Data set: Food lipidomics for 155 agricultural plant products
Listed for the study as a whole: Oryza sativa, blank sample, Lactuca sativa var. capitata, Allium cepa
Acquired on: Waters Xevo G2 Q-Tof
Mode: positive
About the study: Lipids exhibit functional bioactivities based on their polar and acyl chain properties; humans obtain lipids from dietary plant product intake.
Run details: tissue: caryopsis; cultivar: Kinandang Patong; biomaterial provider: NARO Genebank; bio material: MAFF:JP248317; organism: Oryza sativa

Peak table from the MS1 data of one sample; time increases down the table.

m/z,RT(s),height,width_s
485.4224,748,1.0e3,3
444.4186,748,8.2e2,2
103.1166,748,9.9e2,2
428.3740,748,6.5e2,2
185.1170,748,9.7e2,2
155.1081,748,8.2e2,3
315.2420,748,6.6e2,1
371.3129,748,7.4e2,4
237.1699,749,1.0e3,2
183.1034,749,8.3e2,10
273.1628,749,6.0e2,2
413.2694,749,1.0e3,3
111.0939,749,7.9e2,1
1045.9655,750,6.1e2,3
427.3755,750,1.9e3,14
902.8070,750,6.8e2,1
190.9531,750,7.5e2,2
251.1854,751,1.9e3,11
195.1248,751,1.0e3,4
116.1078,751,7.1e2,6
117.0927,751,6.5e2,1
167.0357,751,6.3e2,2
209.1190,751,7.6e2,2
421.3276,751,6.6e2,3
269.1359,751,6.0e2,2
229.1447,751,6.0e2,2
295.2028,751,5.9e2,5
427.3803,752,1.8e3,4
225.1101,752,8.7e2,2
195.1327,752,7.4e2,2
171.1008,752,7.0e2,4
205.0886,752,9.1e2,7
428.3839,752,8.7e2,3
139.0430,752,7.1e2,2
227.1291,752,1.2e3,5
261.1508,752,8.6e2,2
1018.9801,753,1.9e3,6
185.1192,753,8.2e2,5
155.1113,753,6.7e2,2
877.7949,753,6.4e2,1
1019.9689,754,1.4e3,5
193.1428,754,1.3e3,4
371.3177,754,9.2e2,5
338.3356,754,7.9e2,2
444.4077,754,7.3e2,3
139.0508,754,6.7e2,3
420.3286,754,9.5e2,4
227.1991,754,6.0e2,3
213.1108,754,6.6e2,4
519.2957,754,5.9e2,3
211.1316,754,8.6e2,3
151.0979,755,1.2e3,5
169.0882,755,1.0e3,4
102.0922,755,6.4e2,4
399.3487,755,1.2e3,3
211.1356,755,8.0e2,6
293.1788,755,7.4e2,2
420.3169,755,1.6e3,3
444.4018,755,7.1e2,2
449.3484,755,7.0e2,4
183.0991,755,7.6e2,2
1045.9710,756,1.0e3,2
171.1482,756,1.2e3,3
1019.9821,756,1.1e3,1
229.1443,756,5.9e2,6
211.1311,757,9.1e2,1
338.3423,757,6.7e2,2
399.3433,757,1.5e3,2
215.1345,757,1.0e3,1
155.1089,757,8.6e2,4
420.3219,757,1.5e3,4
1044.9900,757,1.5e3,5
193.1458,757,1.2e3,4
205.0868,757,7.4e2,9
371.3135,758,7.0e2,5
255.1907,758,6.1e2,2
876.8015,758,6.0e2,1
428.3783,758,6.4e2,3
1018.9597,758,8.2e2,3
444.4043,758,7.6e2,3
288.1748,758,6.0e2,4
119.0910,759,6.7e2,2
310.2414,759,6.4e2,2
413.2669,759,1.0e3,14
139.0452,759,7.5e2,3
293.1729,759,6.7e2,4
188.9591,760,1.5e3,16
211.1339,760,7.6e2,6
269.1348,760,6.0e2,2
102.0934,760,7.2e2,3
371.3193,760,7.0e2,5
441.3008,760,6.7e2,5
239.1577,761,5.9e2,2
449.3368,761,1.0e3,4
125.0999,761,7.9e2,2
213.1121,761,5.9e2,3
309.2250,761,1.1e3,1
427.3788,762,1.1e3,7
193.1435,762,9.3e2,4
171.1035,762,6.0e2,6
